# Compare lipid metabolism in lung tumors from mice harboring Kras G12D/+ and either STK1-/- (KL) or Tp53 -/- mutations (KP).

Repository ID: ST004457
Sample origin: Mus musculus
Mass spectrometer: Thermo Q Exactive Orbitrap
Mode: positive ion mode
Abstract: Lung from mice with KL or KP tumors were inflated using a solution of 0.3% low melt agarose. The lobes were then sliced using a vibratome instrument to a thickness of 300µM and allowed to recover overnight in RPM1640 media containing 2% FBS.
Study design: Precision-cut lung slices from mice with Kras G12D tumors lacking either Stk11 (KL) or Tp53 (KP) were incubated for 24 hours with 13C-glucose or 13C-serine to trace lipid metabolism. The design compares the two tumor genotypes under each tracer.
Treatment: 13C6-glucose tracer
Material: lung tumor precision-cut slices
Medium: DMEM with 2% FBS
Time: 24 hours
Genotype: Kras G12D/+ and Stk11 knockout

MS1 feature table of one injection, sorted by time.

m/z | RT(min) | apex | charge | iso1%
619.529 | 13.29 | 3.7e6 | 1 | 38
882.791 | 13.29 | 2.7e6 | 1 | 68
563.503 | 13.29 | 2.6e6 | 1 | 46
860.803 | 13.29 | 1.8e6 | - | -
1074.773 | 13.29 | 1.6e6 | - | -
622.539 | 13.29 | 1.6e6 | 1 | 42
766.654 | 13.29 | 1.4e6 | 1 | 51
930.847 | 13.29 | 1.4e6 | - | -
778.649 | 13.29 | 1.3e6 | - | -
566.513 | 13.29 | 1.2e6 | - | -
846.637 | 13.29 | 1.2e6 | 1 | 58
775.668 | 13.29 | 1.1e6 | 1 | 69
719.613 | 13.29 | 8.5e5 | - | -
745.621 | 13.29 | 8.1e5 | - | -
632.597 | 13.29 | 7.6e5 | - | -
604.529 | 13.30 | 7.0e6 | 1 | 39
641.511 | 13.30 | 2.8e6 | 1 | 46
598.540 | 13.30 | 2.5e6 | 1 | 41
893.673 | 13.30 | 1.3e6 | 1 | 39
772.675 | 13.30 | 1.1e6 | 1 | 42
718.610 | 13.30 | 9.6e5 | - | -
591.571 | 13.30 | 9.3e5 | - | -
695.573 | 13.30 | 9.0e5 | - | -
735.599 | 13.31 | 5.1e6 | 1 | 38
890.663 | 13.31 | 3.8e6 | 1 | 57
644.521 | 13.31 | 1.3e6 | - | -
902.759 | 13.31 | 7.4e5 | - | -
782.607 | 13.32 | 6.2e6 | 1 | 50
785.617 | 13.32 | 1.2e6 | - | -
1075.777 | 13.32 | 1.2e6 | - | -
779.654 | 13.32 | 7.4e5 | - | -
722.680 | 13.33 | 2.8e6 | 1 | 55
800.712 | 13.33 | 9.1e5 | - | -
803.722 | 13.33 | 9.0e5 | - | -
810.682 | 13.34 | 6.9e6 | 1 | 44
686.571 | 13.34 | 3.2e6 | 1 | 46
689.582 | 13.34 | 2.1e6 | 1 | 40
793.688 | 13.34 | 1.6e6 | 1 | 39
828.646 | 13.34 | 8.8e5 | - | -
801.685 | 13.34 | 3.4e6 | 1 | 48
798.691 | 13.34 | 2.4e6 | 1 | 43
1574.329 | 13.34 | 1.5e6 | 1 | 107
801.714 | 13.34 | 1.0e6 | - | -
1545.265 | 13.34 | 7.8e5 | - | -
1276.354 | 13.34 | 7.5e5 | 1 | 117
792.669 | 13.35 | 1.6e6 | 1 | 68
771.637 | 13.36 | 5.8e6 | 1 | 44
630.545 | 13.36 | 1.8e6 | - | -
630.617 | 13.36 | 9.6e5 | - | -
1600.345 | 13.37 | 7.7e6 | 1 | 97
852.646 | 13.37 | 1.8e6 | - | -
851.669 | 13.37 | 1.2e6 | - | -
1587.313 | 13.37 | 1.0e6 | 1 | 99
828.736 | 13.37 | 7.6e5 | - | -
748.585 | 13.37 | 7.6e5 | - | -
821.733 | 13.38 | 7.6e5 | - | -
1635.418 | 13.39 | 9.4e5 | 1 | 114
631.548 | 13.39 | 9.3e5 | - | -
1593.267 | 13.39 | 8.4e5 | - | -
552.571 | 13.39 | 7.8e5 | - | -
576.571 | 13.40 | 3.1e6 | 1 | 41
830.605 | 13.40 | 9.6e5 | 1 | 84
793.642 | 13.41 | 3.6e6 | - | -
594.581 | 13.41 | 2.7e6 | 1 | 49
851.640 | 13.41 | 2.2e6 | - | -
795.649 | 13.41 | 1.4e6 | - | -
825.724 | 13.41 | 1.2e6 | 1 | 62
1547.243 | 13.41 | 8.5e5 | 1 | 81
846.704 | 13.41 | 1.1e6 | 1 | 43
1594.270 | 13.41 | 9.2e5 | 1 | 65
1648.342 | 13.41 | 9.1e5 | - | -
831.743 | 13.41 | 8.3e5 | - | -
823.715 | 13.41 | 8.3e5 | - | -
833.156 | 13.41 | 7.3e5 | - | -
773.644 | 13.42 | 7.5e5 | - | -
825.747 | 13.43 | 8.6e5 | - | -
837.671 | 13.44 | 3.9e6 | - | -
848.651 | 13.44 | 3.9e6 | 1 | 49
824.614 | 13.44 | 3.2e6 | 1 | 52
618.545 | 13.44 | 3.1e6 | 1 | 51
794.644 | 13.44 | 2.3e6 | - | -
827.730 | 13.44 | 1.2e6 | - | -
844.722 | 13.44 | 9.7e5 | - | -
756.589 | 13.45 | 3.8e6 | 1 | 45
870.674 | 13.45 | 1.2e6 | 1 | 65
806.761 | 13.45 | 8.1e5 | - | -
807.610 | 13.46 | 1.8e6 | - | -
608.624 | 13.46 | 1.0e6 | - | -
626.635 | 13.47 | 1.3e6 | - | -
594.545 | 13.47 | 7.6e5 | - | -
648.555 | 13.47 | 7.5e5 | - | -
613.630 | 13.48 | 4.4e6 | - | -
869.673 | 13.48 | 2.8e6 | - | -
594.567 | 13.48 | 2.5e6 | - | -
649.623 | 13.48 | 8.6e5 | - | -
632.581 | 13.48 | 7.6e5 | - | -
572.523 | 13.49 | 7.1e6 | 1 | 35
597.577 | 13.49 | 6.3e6 | 1 | 60
603.598 | 13.49 | 5.9e6 | 1 | 38
561.536 | 13.49 | 5.5e6 | - | -
595.570 | 13.49 | 4.6e6 | - | -
611.624 | 13.49 | 4.2e6 | 1 | 43
593.563 | 13.49 | 3.5e6 | - | -
806.607 | 13.49 | 3.4e6 | - | -
609.617 | 13.49 | 3.2e6 | 1 | 49
596.573 | 13.49 | 3.1e6 | - | -
607.610 | 13.49 | 2.6e6 | 1 | 51
614.571 | 13.49 | 2.5e6 | 1 | 29
573.577 | 13.49 | 2.4e6 | - | -
617.644 | 13.49 | 2.1e6 | - | -
654.562 | 13.49 | 1.6e6 | 1 | 34
1166.021 | 13.49 | 1.1e6 | - | -
606.545 | 13.49 | 1.1e6 | - | -
604.539 | 13.49 | 8.9e5 | - | -
887.780 | 13.49 | 8.0e5 | - | -
615.637 | 13.50 | 3.3e6 | 1 | 35
649.608 | 13.50 | 1.6e6 | 1 | 59
1163.012 | 13.50 | 1.6e6 | 1 | 74
874.670 | 13.50 | 1.5e6 | - | -
646.598 | 13.50 | 1.0e6 | - | -
580.550 | 13.50 | 8.9e5 | - | -
578.593 | 13.51 | 7.2e6 | 1 | 39
574.580 | 13.51 | 6.0e6 | 1 | 53
558.526 | 13.51 | 5.9e6 | - | -
614.634 | 13.51 | 1.8e6 | - | -
607.469 | 13.51 | 1.5e6 | 1 | 49
610.480 | 13.51 | 1.4e6 | 1 | 50
600.519 | 13.51 | 1.2e6 | - | -
584.563 | 13.51 | 9.1e5 | - | -
563.543 | 13.52 | 7.2e6 | - | -
570.566 | 13.52 | 6.5e6 | 1 | 47
559.529 | 13.52 | 5.1e6 | - | -
580.600 | 13.52 | 4.8e6 | 1 | 37
572.573 | 13.52 | 4.5e6 | - | -
584.613 | 13.52 | 1.3e6 | - | -
1160.002 | 13.52 | 1.2e6 | 1 | 69
611.561 | 13.52 | 8.2e5 | - | -
854.719 | 13.52 | 8.1e5 | - | -
803.663 | 13.52 | 7.4e5 | - | -
774.600 | 13.53 | 5.2e6 | 1 | 56
782.606 | 13.53 | 5.0e6 | 1 | 44
544.530 | 13.53 | 3.7e6 | 1 | 45
582.607 | 13.53 | 3.2e6 | 1 | 28
911.820 | 13.53 | 1.9e6 | - | -
758.605 | 13.53 | 1.4e6 | 1 | 54
829.735 | 13.53 | 1.0e6 | 1 | 53
624.556 | 13.53 | 9.2e5 | 1 | 47
875.672 | 13.53 | 7.5e5 | - | -
527.503 | 13.54 | 6.8e6 | 1 | 35
839.634 | 13.54 | 1.0e6 | - | -
882.751 | 13.54 | 8.7e5 | - | -
512.502 | 13.54 | 1.0e6 | - | -
914.850 | 13.54 | 1.0e6 | - | -
786.682 | 13.54 | 8.3e5 | - | -
730.351 | 13.55 | 1.1e6 | - | -
801.656 | 13.56 | 3.6e6 | - | -
787.605 | 13.56 | 1.0e6 | - | -
644.550 | 13.57 | 2.3e6 | - | -
830.709 | 13.58 | 1.7e6 | 1 | 45
838.631 | 13.58 | 1.6e6 | - | -
800.653 | 13.59 | 6.7e6 | - | -
974.750 | 13.59 | 4.7e6 | 1 | 60
568.529 | 13.59 | 2.3e6 | - | -
844.644 | 13.59 | 2.0e6 | 1 | 72
907.806 | 13.59 | 1.5e6 | - | -
802.659 | 13.59 | 1.2e6 | - | -
1050.773 | 13.59 | 1.1e6 | 1 | 102
579.582 | 13.59 | 1.0e6 | - | -
938.793 | 13.59 | 9.0e5 | - | -
891.811 | 13.59 | 7.9e5 | - | -
905.737 | 13.60 | 5.6e6 | 1 | 31
850.668 | 13.60 | 5.2e6 | 1 | 48
800.616 | 13.60 | 3.5e6 | - | -
836.727 | 13.60 | 2.2e6 | 1 | 44
975.810 | 13.60 | 1.9e6 | 1 | 50
868.847 | 13.60 | 1.6e6 | - | -
724.696 | 13.60 | 1.1e6 | - | -
650.644 | 13.60 | 1.0e6 | - | -
833.710 | 13.61 | 6.3e6 | 1 | 55
861.681 | 13.61 | 1.6e6 | 1 | 79
913.843 | 13.61 | 1.5e6 | - | -
812.696 | 13.61 | 8.6e5 | - | -
906.802 | 13.61 | 8.4e5 | - | -
903.732 | 13.61 | 1.7e6 | - | -
972.800 | 13.62 | 2.5e6 | - | -
801.620 | 13.62 | 1.7e6 | 1 | 30
941.802 | 13.62 | 1.0e6 | - | -
873.862 | 13.62 | 1.0e6 | - | -
654.545 | 13.62 | 8.3e5 | - | -
852.674 | 13.62 | 7.3e5 | - | -
929.790 | 13.63 | 9.9e5 | - | -
647.500 | 13.64 | 6.5e6 | 1 | 43
798.682 | 13.64 | 1.1e6 | - | -
663.474 | 13.64 | 8.5e5 | - | -
799.717 | 13.64 | 7.5e5 | - | -
901.725 | 13.65 | 7.9e6 | 1 | 60
861.764 | 13.65 | 5.9e6 | 1 | 64
793.697 | 13.65 | 4.3e6 | - | -
920.708 | 13.65 | 2.9e6 | 1 | 57
932.806 | 13.65 | 2.6e6 | - | -
